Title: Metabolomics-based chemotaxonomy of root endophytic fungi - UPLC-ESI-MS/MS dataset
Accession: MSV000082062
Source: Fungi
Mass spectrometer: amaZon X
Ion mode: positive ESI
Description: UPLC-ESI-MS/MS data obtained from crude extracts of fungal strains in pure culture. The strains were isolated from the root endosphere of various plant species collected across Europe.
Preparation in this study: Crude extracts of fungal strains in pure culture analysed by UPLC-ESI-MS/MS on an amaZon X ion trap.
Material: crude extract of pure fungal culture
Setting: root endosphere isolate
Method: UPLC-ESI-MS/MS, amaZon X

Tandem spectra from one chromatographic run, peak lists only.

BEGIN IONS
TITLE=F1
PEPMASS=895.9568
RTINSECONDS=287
407.0364 3
423.0821 3
424.1467 3
441.1221 39
442.1024 20
443.2420 5
503.3765 3
663.8353 4
749.4282 100
749.5928 9
750.4200 76
750.6034 9
751.4038 31
752.3671 5
850.5170 10
851.3318 3
851.5581 7
878.3977 4
END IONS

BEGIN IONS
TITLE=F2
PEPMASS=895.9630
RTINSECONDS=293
388.9283 22
400.9279 18
441.1945 20
442.0323 21
688.1787 23
709.1783 19
749.3624 91
749.5570 22
750.4156 100
751.4516 20
850.4784 27
851.6020 21
859.1470 18
860.2031 21
876.0361 45
876.3947 33
876.9624 19
877.1432 20
END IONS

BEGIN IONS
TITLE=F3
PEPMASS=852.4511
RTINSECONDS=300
380.2279 1
398.1841 30
399.2036 8
400.2130 2
560.2580 2
561.2965 2
706.4586 100
706.6453 9
706.7808 3
707.4129 59
708.3652 16
708.6218 2
709.3585 1
850.6254 13
END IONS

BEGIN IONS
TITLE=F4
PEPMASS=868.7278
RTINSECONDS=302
398.1464 55
399.1096 24
400.2115 6
560.2750 5
706.3994 99
706.5938 16
707.4153 63
708.3403 12
708.5232 8
722.3785 100
722.5803 17
723.3477 70
723.5698 10
724.3857 12
849.1705 8
850.3951 10
851.3945 7
866.3674 9
END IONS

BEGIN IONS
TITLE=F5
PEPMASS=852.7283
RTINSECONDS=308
366.1219 2
380.0707 2
398.1447 27
399.1338 12
399.3387 1
454.3046 2
560.2566 3
562.2870 1
706.4205 100
706.6875 5
707.3732 65
707.7110 3
708.3854 24
709.4703 3
850.5421 9
852.7381 18
END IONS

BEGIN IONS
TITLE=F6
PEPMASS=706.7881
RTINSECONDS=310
309.9906 2
366.0948 5
380.0893 8
380.2700 4
381.0920 7
398.1746 59
399.0669 26
400.2149 3
560.2698 100
560.5045 6
561.2866 49
562.2571 8
563.2181 5
567.1469 3
648.1099 2
659.8668 6
688.1403 4
689.2408 3
END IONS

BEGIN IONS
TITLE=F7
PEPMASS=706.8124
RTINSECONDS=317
335.8654 10
370.0533 12
380.1469 8
398.1311 39
417.7863 6
454.8036 10
474.9900 5
501.1471 8
560.2678 100
561.3077 6
625.1372 9
626.1361 17
644.9907 8
653.8657 10
663.9904 9
687.7408 15
688.4631 15
690.3447 8
END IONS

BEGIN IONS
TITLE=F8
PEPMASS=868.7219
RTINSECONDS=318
356.9920 24
399.0531 37
504.7727 32
535.8969 23
647.9287 37
696.3028 23
697.0229 23
704.3361 44
706.2944 60
707.5044 83
722.3104 100
723.3554 73
761.5466 33
781.2720 26
848.5230 42
849.2604 40
850.3580 36
852.0826 41
END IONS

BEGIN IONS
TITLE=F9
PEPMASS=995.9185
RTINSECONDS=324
495.1501 5
541.2055 13
542.3274 4
803.5155 5
804.5234 4
849.4894 100
850.4694 77
850.6954 7
851.4702 38
852.2369 3
852.4933 6
863.8972 3
882.5076 3
891.5792 2
949.5487 71
950.5336 62
951.5479 20
952.5435 8
END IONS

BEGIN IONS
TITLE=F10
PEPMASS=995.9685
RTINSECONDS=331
541.1719 5
541.3879 4
579.8658 3
642.9363 3
717.8340 2
803.5655 11
804.5156 6
849.5374 100
850.5126 51
851.5087 14
852.4720 8
893.4647 3
949.5726 47
949.8624 4
950.5308 29
951.5499 12
952.4280 2
966.1188 3
END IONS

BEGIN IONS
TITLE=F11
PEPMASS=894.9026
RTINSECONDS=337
401.1155 4
501.8616 7
608.9905 6
636.0220 4
662.2094 5
663.3989 4
672.3196 6
673.3940 7
686.1156 13
748.4209 100
749.4051 93
749.6509 9
750.4077 36
751.4340 8
776.6798 6
835.3954 7
876.2347 8
877.2215 6
END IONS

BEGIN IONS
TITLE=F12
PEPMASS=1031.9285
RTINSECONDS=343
359.7687 5
361.8850 2
419.8051 15
419.9823 1
420.8733 2
421.8374 5
459.8557 2
546.9700 100
547.9541 24
548.9458 43
END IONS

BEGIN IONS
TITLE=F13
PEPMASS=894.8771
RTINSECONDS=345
357.9281 35
388.6798 59
400.8672 38
587.0841 39
704.3343 34
750.3674 41
763.3032 33
780.5704 51
808.4284 71
835.5380 50
848.2811 46
857.2433 49
859.5247 44
875.3881 32
876.3018 82
877.1629 84
877.4158 100
877.7666 40
END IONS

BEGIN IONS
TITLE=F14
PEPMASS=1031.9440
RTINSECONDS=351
359.8538 4
419.8587 17
420.8150 2
421.8405 7
459.8352 2
546.9661 100
547.9957 23
548.9661 36
END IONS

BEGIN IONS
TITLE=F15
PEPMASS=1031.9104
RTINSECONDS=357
332.8507 1
359.8172 3
361.8664 1
419.8483 20
420.8219 3
421.8014 6
459.8950 2
546.9572 100
547.9462 24
548.9365 41
END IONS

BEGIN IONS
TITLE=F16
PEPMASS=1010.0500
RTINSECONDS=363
495.1935 4
555.2188 2
555.4295 5
556.3652 3
656.3385 2
717.3655 2
803.4919 5
863.4958 19
864.3460 9
864.6316 7
865.5963 4
949.5935 100
950.5366 82
950.7590 6
951.5756 36
952.4926 6
952.6562 3
991.2587 3
END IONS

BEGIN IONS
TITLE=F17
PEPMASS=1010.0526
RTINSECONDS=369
522.0231 12
579.8954 16
610.1781 17
619.0216 14
655.2729 12
708.5533 12
850.4039 19
851.4245 21
863.4752 16
895.8970 13
949.5378 63
949.7080 24
950.5500 100
951.7521 13
973.1875 14
990.1476 17
990.4771 15
992.4136 16
END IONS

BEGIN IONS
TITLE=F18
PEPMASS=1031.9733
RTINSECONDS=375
359.8587 7
360.8924 1
361.8984 3
419.8036 10
420.7556 1
421.8703 5
546.9652 100
547.9554 27
548.9930 33
1013.2658 1
END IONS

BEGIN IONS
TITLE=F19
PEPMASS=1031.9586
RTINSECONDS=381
359.8355 5
361.8527 2
392.8660 1
419.8947 8
420.8390 1
421.8480 4
486.9083 1
546.9706 100
547.9689 20
548.9614 33
1012.3976 1
END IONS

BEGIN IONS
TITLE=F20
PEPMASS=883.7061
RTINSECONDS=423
296.8967 10
381.0587 12
429.0537 100
430.0591 24
457.0870 13
472.7717 11
575.4620 13
588.9914 11
591.2096 36
643.1788 11
737.3052 13
740.9608 9
778.0378 14
821.8811 13
855.2314 12
864.1721 19
865.2710 28
866.1378 28
END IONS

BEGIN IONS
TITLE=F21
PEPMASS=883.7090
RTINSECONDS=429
281.8034 23
393.9423 15
400.8342 12
410.9787 27
429.0580 100
430.0337 22
471.9820 12
493.1856 13
557.1754 31
591.2808 44
701.2202 13
737.2319 23
846.0843 18
864.2623 30
865.3333 27
866.2480 13
866.5488 18
867.3458 20
END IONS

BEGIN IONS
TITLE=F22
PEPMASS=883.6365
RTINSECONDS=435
385.8969 100
429.1949 97
430.0907 94
442.7408 61
555.6033 92
574.2720 62
596.9011 88
656.2722 83
720.4601 59
806.0543 83
830.2722 59
840.3036 61
847.3198 62
864.0161 97
865.2616 67
866.1926 76
866.3698 70
867.2728 90
END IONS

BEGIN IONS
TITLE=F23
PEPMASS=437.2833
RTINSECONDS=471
156.9896 6
230.8969 10
265.0484 2
283.0842 12
302.9176 100
303.7716 9
330.8052 31
344.0818 4
407.0830 5
407.9283 20
END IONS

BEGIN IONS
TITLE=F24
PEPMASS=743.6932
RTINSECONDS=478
219.9964 10
355.0222 8
355.9577 6
395.0518 16
422.4265 7
422.9856 100
423.5190 4
423.9244 26
424.1926 6
494.0154 7
512.0909 20
571.1470 4
675.2009 32
676.1849 11
676.9756 6
725.2443 7
726.2518 8
727.2697 4
END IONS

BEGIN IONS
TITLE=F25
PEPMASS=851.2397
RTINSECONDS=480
434.9904 4
436.9735 100
437.9943 18
522.9838 3
545.1570 6
554.1215 3
556.1469 3
706.2418 6
766.3946 5
803.4905 5
807.5710 4
814.3346 3
815.3665 4
831.3293 5
832.3771 8
833.1770 14
833.4744 11
834.1641 5
END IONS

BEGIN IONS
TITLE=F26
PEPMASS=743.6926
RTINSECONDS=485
219.9348 21
231.1468 14
250.1172 15
326.9280 22
329.9291 15
349.9308 45
394.9629 20
423.0327 100
423.9742 48
492.8353 20
499.1157 16
512.1553 26
675.0741 21
675.3223 55
686.3349 26
706.2858 36
723.9606 14
727.3188 45
END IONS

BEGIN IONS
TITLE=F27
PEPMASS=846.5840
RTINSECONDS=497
388.9114 15
405.9403 100
406.9260 51
419.0326 18
449.9147 62
450.9258 80
451.8732 51
454.9462 24
468.9934 19
620.2025 27
714.2794 75
715.2975 40
758.2503 25
760.3826 22
803.3068 36
827.3611 33
828.4218 17
829.5792 18
END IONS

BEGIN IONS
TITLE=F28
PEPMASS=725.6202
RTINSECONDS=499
329.9692 34
348.7766 25
407.0843 22
410.1691 38
416.8887 23
444.9908 30
475.9980 100
476.1483 31
477.2056 33
555.3046 24
598.3657 31
663.3671 39
679.1245 25
687.2719 22
706.1266 44
706.4516 57
708.2627 93
709.3784 51
END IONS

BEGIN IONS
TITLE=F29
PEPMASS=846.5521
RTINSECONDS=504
386.9868 31
405.8869 36
406.9353 90
407.9363 35
448.9195 34
450.9413 66
469.9915 37
533.2402 34
695.1384 65
714.3199 64
730.4906 31
810.3560 33
812.3215 30
827.5106 100
828.4623 63
829.2728 70
829.4624 36
830.4394 42
END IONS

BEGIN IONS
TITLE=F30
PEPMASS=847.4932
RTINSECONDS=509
299.8907 14
300.8695 16
404.9792 25
405.9586 64
406.9440 78
407.9650 18
409.9874 12
419.9474 12
449.8814 39
450.9467 100
451.9556 64
452.9697 37
695.1643 13
714.2981 31
715.2838 14
802.2426 18
828.3198 12
829.3832 17
END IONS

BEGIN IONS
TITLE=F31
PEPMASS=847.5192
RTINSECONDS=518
300.9257 38
302.8950 18
351.9023 19
378.8527 18
405.9162 93
406.9242 50
407.9399 26
450.9221 100
451.9658 31
452.9550 56
454.9605 34
666.3592 18
803.3307 20
811.4016 33
828.3507 20
829.3610 27
830.1789 25
830.4126 48
END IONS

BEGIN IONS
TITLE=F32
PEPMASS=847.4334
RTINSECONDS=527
390.8343 26
392.9102 21
441.0757 21
452.8949 31
552.2094 30
565.0690 26
589.3657 22
599.2969 23
636.3344 37
675.2096 21
784.5245 23
801.3223 25
815.1896 25
819.3834 43
827.5172 40
828.3954 100
829.2901 51
830.3524 26
END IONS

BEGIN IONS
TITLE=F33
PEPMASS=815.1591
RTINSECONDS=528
423.1024 53
509.2096 36
580.2161 57
696.9597 36
714.2405 49
738.4811 52
762.5513 36
768.1245 52
770.0557 41
777.3868 43
781.3163 59
795.4028 66
796.1262 79
796.4326 98
797.2257 89
797.4408 57
798.4555 100
799.5443 37
END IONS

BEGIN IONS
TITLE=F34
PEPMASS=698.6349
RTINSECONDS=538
226.9280 22
322.9603 23
398.0844 21
404.0456 38
418.9404 23
438.8970 26
451.9500 100
500.2057 21
528.2405 28
529.1472 20
552.1469 23
566.0541 20
679.0103 32
679.3680 28
680.5443 62
681.1469 20
681.5603 25
682.6164 29
END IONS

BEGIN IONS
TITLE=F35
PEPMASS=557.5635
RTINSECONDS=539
214.1468 36
220.9593 29
227.8665 28
244.9910 39
279.0530 70
299.1782 34
357.1202 36
363.3971 34
373.3265 39
378.9745 28
409.1967 31
413.3817 34
415.7251 36
447.3696 43
503.3344 30
504.3661 39
538.2025 40
539.3530 100
END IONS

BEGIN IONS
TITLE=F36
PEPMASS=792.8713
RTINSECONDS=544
244.9859 14
266.8969 21
274.9436 44
292.9875 18
318.1250 24
319.0172 39
333.0178 26
337.1287 13
360.9600 100
378.9772 76
496.0574 17
497.1390 42
624.2505 16
746.2554 12
748.3855 21
773.4210 34
774.3892 44
775.4258 28
END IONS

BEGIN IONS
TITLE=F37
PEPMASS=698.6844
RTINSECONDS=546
328.8971 26
335.0322 30
403.0616 25
428.7717 41
473.9975 25
528.2743 50
615.3342 25
616.2142 39
662.2698 49
678.1155 24
679.2515 100
680.3724 34
680.5236 30
680.7033 31
681.1396 25
681.3597 65
682.1694 27
682.3977 26
END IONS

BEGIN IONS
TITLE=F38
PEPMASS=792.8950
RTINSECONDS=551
287.0543 21
318.0433 20
336.1602 22
452.7886 15
479.0465 100
581.2090 16
597.1782 16
612.0219 19
621.4240 16
622.3978 18
624.2256 35
675.3713 16
684.1370 14
743.2429 15
761.0547 20
773.4451 45
775.3938 35
776.3349 48
END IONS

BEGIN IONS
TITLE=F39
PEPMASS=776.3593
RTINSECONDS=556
228.1157 22
318.0764 27
350.8728 19
352.9644 20
353.8654 21
461.0582 30
463.1299 20
479.0750 25
481.1259 20
631.3011 22
632.3275 24
733.2161 18
739.3378 23
756.3300 33
756.6371 34
757.3976 76
758.4003 100
759.2828 44
END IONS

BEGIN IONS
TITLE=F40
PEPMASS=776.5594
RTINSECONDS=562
336.9189 25
439.0239 20
463.0309 20
465.0453 19
480.0217 17
568.2094 17
588.3094 17
678.3032 19
715.4312 18
739.3840 22
740.3361 25
740.6821 23
757.4683 100
758.3701 57
759.2603 56
759.4678 25
760.4379 17
761.2725 30
END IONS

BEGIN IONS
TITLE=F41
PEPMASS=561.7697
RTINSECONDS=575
293.0677 14
319.0220 26
333.0891 13
339.1784 14
370.0222 12
371.0219 18
413.2095 14
427.1160 12
431.1205 27
433.1002 26
449.0845 23
525.3345 100
526.3674 23
542.2135 23
543.2979 23
544.4622 18
545.5816 11
560.1636 25
END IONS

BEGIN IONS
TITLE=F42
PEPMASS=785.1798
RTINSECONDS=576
378.1470 8
444.0690 8
465.0417 91
466.0210 11
512.0968 100
513.1543 17
609.1794 8
625.3910 8
699.3030 8
707.5222 9
748.2823 9
750.4961 18
758.4123 10
765.2783 11
766.4489 20
767.4956 23
768.3886 43
769.4310 8
END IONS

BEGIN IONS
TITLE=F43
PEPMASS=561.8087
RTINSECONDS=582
171.1157 20
185.1154 18
307.1808 30
342.0845 22
403.1468 18
417.1398 20
419.1157 36
431.2432 70
433.2194 66
445.2418 25
448.1786 19
507.3032 71
525.2673 32
526.3517 39
527.0591 28
543.3231 100
544.2303 29
545.2308 20
END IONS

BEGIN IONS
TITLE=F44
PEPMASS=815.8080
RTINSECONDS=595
375.0484 13
376.0359 12
434.9442 12
463.0901 14
464.0285 17
507.1062 14
551.0970 48
567.2167 15
595.1251 14
646.3666 13
689.2859 22
729.3253 100
730.3501 32
732.3002 15
796.4188 13
796.6641 12
797.3321 15
798.4902 23
END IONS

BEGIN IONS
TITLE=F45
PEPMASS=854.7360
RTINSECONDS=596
291.0446 16
334.9373 12
349.9907 13
394.0362 13
432.1707 16
497.0845 12
529.1155 19
531.9597 18
599.2720 13
677.2720 19
796.4644 13
806.4919 21
819.3821 32
834.9869 20
835.5243 24
836.5318 16
837.4079 100
838.2668 49
END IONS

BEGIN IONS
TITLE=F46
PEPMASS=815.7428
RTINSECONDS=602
405.1519 21
415.9281 21
481.0031 21
535.1246 21
595.1760 20
646.3970 23
656.1964 20
662.2408 20
729.4106 27
735.2094 21
778.3965 38
780.2332 40
796.0654 26
796.5334 46
797.4041 100
798.4534 47
799.2330 36
799.5024 27
END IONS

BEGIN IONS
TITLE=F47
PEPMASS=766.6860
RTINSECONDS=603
334.9867 43
495.2522 35
561.4908 25
607.1788 25
683.2711 65
684.3350 23
687.3464 35
708.3508 25
722.5536 29
723.2102 26
736.2407 33
747.2462 52
747.5018 29
748.2471 55
748.5309 36
749.2356 70
749.5042 100
750.4068 98
END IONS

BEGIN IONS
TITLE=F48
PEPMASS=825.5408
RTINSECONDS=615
309.0433 64
385.0859 32
442.2408 42
492.2267 59
587.0581 43
606.1471 32
627.3967 34
680.4111 39
683.3522 34
719.3349 32
743.4271 40
779.1308 35
790.4648 47
805.5435 43
806.3736 82
807.3124 36
807.5126 81
808.4108 100
END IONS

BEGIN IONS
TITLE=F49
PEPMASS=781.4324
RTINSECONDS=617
376.1090 29
395.0844 36
409.0547 26
507.0841 26
602.3946 35
651.3967 28
712.3802 38
731.3202 24
734.3969 26
745.3325 40
759.3672 31
761.5283 40
762.4019 100
763.3035 46
763.5724 28
764.3769 63
764.5752 54
765.4341 88
END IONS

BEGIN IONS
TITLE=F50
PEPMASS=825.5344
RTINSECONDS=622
340.0842 22
366.1782 24
492.1618 28
497.0699 48
500.0532 32
504.0423 23
529.3342 23
603.2118 21
681.3372 21
726.1989 20
743.1390 22
761.7850 21
765.2878 49
787.9290 26
806.4879 62
807.4160 100
808.3586 70
809.4636 26
END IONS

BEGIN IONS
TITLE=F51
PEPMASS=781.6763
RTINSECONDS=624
327.1468 22
362.8050 20
393.0844 21
409.0363 22
467.1676 37
475.0276 21
477.0534 22
478.1780 24
576.9594 29
709.4448 21
745.1267 20
750.2925 24
762.1906 31
762.5411 70
763.3471 100
764.3494 47
765.2871 22
765.4815 23
END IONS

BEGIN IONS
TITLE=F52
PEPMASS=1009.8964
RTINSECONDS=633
384.0312 7
401.1187 5
402.1371 37
403.0694 10
470.1946 100
471.2134 21
472.2432 7
689.1422 30
689.4357 14
690.0022 8
690.3357 11
690.9923 5
887.3359 5
896.4911 6
941.5284 5
964.3644 4
990.7107 10
992.6367 5
END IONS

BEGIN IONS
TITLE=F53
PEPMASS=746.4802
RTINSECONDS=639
326.3658 14
353.0027 19
411.9908 23
446.9919 12
465.8953 14
493.1427 21
527.4285 11
547.2125 100
548.0812 16
645.5220 17
659.2499 15
687.1478 12
703.1871 13
709.3458 15
709.6093 12
727.3535 67
728.5886 62
729.4000 66
END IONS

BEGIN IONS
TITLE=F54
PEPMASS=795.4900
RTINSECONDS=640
387.9343 26
425.0119 23
466.9192 27
516.0868 24
541.2565 32
592.1510 20
613.1797 65
613.3220 34
619.3198 33
713.3632 41
714.2652 20
739.5843 29
759.3508 23
762.1941 30
776.3318 51
776.6550 34
777.3833 100
778.3502 36
END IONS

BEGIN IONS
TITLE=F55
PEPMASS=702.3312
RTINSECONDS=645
300.0959 8
309.7474 7
397.1358 10
414.9957 9
438.1468 7
503.1192 66
504.1068 7
634.3971 8
646.5816 10
664.5325 21
665.5524 12
666.5632 7
668.3566 6
682.5632 100
683.2037 18
683.6086 60
684.4980 35
685.3184 14
END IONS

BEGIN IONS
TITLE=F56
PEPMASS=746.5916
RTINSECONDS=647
382.8969 30
385.0560 29
480.2421 19
482.0221 21
524.0219 29
547.1122 31
548.2393 33
601.9913 20
657.4604 19
701.2061 22
709.1556 20
710.3688 21
711.3256 37
714.4593 29
727.4811 100
728.5613 86
729.4914 43
730.4456 27
END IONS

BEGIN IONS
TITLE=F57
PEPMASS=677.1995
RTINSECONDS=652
210.9934 7
338.0695 11
496.1904 7
511.2501 9
518.2756 20
520.2925 96
521.2638 32
522.2678 24
533.4908 7
534.2458 7
535.2918 38
536.3411 100
537.3069 34
538.3367 7
658.4653 29
659.2938 18
660.4302 19
661.3976 16
END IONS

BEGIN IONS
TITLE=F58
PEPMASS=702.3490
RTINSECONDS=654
282.0981 7
283.1583 11
319.2094 6
345.2093 7
412.1392 8
442.2989 7
503.0470 13
657.4247 9
664.6022 14
666.4261 9
667.4715 6
682.5902 100
683.5578 54
683.7689 22
684.4906 32
685.2662 26
685.4328 12
685.5922 9
END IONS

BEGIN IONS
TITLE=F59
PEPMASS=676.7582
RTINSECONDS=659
237.8344 25
379.8346 20
382.1205 24
388.1468 23
482.2835 23
512.0858 20
520.3025 52
521.4052 45
536.3032 88
538.3711 33
557.2810 23
639.1810 26
642.4030 22
657.2993 57
658.5137 100
659.4504 91
660.1771 32
660.3944 19
END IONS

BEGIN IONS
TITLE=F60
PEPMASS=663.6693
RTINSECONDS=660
308.9964 8
318.9427 8
352.9475 9
367.0255 11
406.9604 8
409.0529 8
441.0140 8
495.1588 11
543.2317 100
544.2899 31
545.2045 8
563.1158 12
607.2082 16
608.0773 14
612.2093 8
628.4262 14
644.5816 12
645.3816 17
END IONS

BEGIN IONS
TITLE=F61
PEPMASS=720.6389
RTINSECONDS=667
262.9471 16
386.0569 16
422.1285 24
423.1720 20
443.2651 18
452.8031 15
466.2031 61
579.4038 15
587.3300 14
639.2891 15
685.4085 19
686.4838 21
689.3909 15
701.4263 100
702.2096 17
702.4839 27
703.3796 35
704.3364 21
END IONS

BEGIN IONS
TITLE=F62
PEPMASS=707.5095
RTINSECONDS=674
366.0246 13
409.9595 13
429.1372 15
452.6786 10
483.2426 14
587.2650 100
588.2339 31
589.3292 10
610.2408 13
635.2407 10
663.2971 12
664.4282 9
674.3030 10
688.1933 12
689.1135 14
689.2736 11
690.5820 12
691.5040 12
END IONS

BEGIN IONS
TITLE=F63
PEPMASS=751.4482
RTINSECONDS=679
330.8655 22
429.1157 29
469.0580 33
498.1032 36
595.1479 23
623.2718 38
626.1737 33
631.3248 43
632.3583 34
689.2104 29
695.4801 28
707.3030 32
709.2852 31
723.3172 28
732.4413 100
733.4236 84
734.5099 85
735.2284 25
END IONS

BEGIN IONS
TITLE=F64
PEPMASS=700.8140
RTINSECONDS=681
281.0481 3
282.3539 3
283.0340 3
418.2405 3
450.8030 3
463.0239 3
503.0328 5
646.6027 6
657.4191 3
664.3925 3
664.6152 5
665.4615 5
681.4354 13
681.6784 6
682.1865 5
682.5964 100
683.5818 42
684.5574 12
END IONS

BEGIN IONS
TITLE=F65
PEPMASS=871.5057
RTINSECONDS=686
445.0832 5
445.9642 1
446.1117 1
447.0781 100
448.0634 23
461.0402 1
613.5229 1
615.2945 1
623.2038 2
811.4143 1
825.5085 1
834.3011 1
851.4577 3
852.3898 2
852.6949 3
853.5588 1
854.3343 1
869.5640 12
END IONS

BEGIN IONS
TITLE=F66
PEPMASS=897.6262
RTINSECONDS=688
395.0198 1
481.1510 25
482.1060 4
482.3277 2
599.1948 1
617.2236 2
639.2462 2
639.5791 3
653.3334 2
693.3190 3
813.4583 1
862.5029 3
877.6108 4
878.4895 4
879.6480 3
880.4079 1
880.6188 2
897.6205 100
END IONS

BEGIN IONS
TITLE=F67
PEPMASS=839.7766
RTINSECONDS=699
324.9205 6
376.1108 7
430.0433 7
431.0691 100
432.0838 20
497.4911 6
497.8823 12
543.2404 5
559.1186 7
669.2916 6
706.4048 6
767.3473 7
776.2938 8
794.4116 6
820.4890 20
821.5817 34
822.4322 15
823.4803 12
END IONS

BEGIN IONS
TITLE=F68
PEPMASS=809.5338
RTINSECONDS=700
353.0515 59
478.0932 41
479.1406 65
480.1573 22
571.1106 13
611.3423 13
615.4441 17
623.3358 15
681.2451 19
751.3505 13
764.3739 13
773.3576 14
775.3888 35
789.4875 16
790.5298 36
791.4014 100
792.3708 58
793.2870 57
END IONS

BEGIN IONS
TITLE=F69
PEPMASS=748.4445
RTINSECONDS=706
329.9607 14
335.9088 13
437.1590 19
466.9899 20
467.1695 15
510.0531 100
511.1106 26
549.2526 15
573.3412 25
574.3857 13
591.4250 12
674.3167 14
700.2913 18
718.3395 16
728.4532 34
729.4211 55
730.3542 39
731.3764 44
END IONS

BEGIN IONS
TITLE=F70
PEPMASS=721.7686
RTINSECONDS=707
313.1266 71
314.0831 26
391.0459 34
397.0849 37
404.2499 18
411.9847 24
422.1628 50
423.0402 21
450.1147 21
466.1223 100
467.0567 51
580.1910 21
660.4861 20
702.4711 85
703.5345 45
704.4263 24
705.3585 29
705.5251 18
END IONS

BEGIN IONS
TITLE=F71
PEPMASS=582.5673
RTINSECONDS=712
215.8970 26
245.9814 27
262.9205 30
270.8263 19
301.9426 85
311.1862 29
327.9982 24
418.6819 31
460.9683 38
489.3364 20
501.0678 100
533.0222 30
534.1797 19
538.4625 39
546.0225 41
563.1966 64
563.9288 20
565.3163 45
END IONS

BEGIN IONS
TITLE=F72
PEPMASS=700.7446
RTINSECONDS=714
250.2094 2
282.1730 3
300.1700 3
403.0024 3
421.1253 2
442.1498 2
444.2454 5
618.2251 2
646.6443 3
647.5713 2
663.1790 2
664.5649 17
665.5649 9
666.6652 4
681.5938 10
682.5966 100
683.5972 48
684.5518 7
END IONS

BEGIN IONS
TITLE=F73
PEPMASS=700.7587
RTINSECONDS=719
400.2474 3
412.9907 2
442.1751 3
444.0539 2
556.8367 2
617.9064 2
624.1173 3
646.5514 5
647.6202 3
663.5175 3
664.5212 14
664.8356 3
665.5560 13
681.3429 4
681.6605 3
682.6118 100
683.5967 40
684.4896 8
END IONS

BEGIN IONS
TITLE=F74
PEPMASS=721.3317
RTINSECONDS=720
249.9573 5
251.0677 6
365.0275 6
577.1382 5
578.3982 6
579.3035 16
580.2614 5
659.3459 5
674.4776 7
676.2502 6
684.6786 5
687.3548 6
701.5389 9
702.5118 100
703.4604 28
703.6799 7
704.4564 20
719.5668 11
END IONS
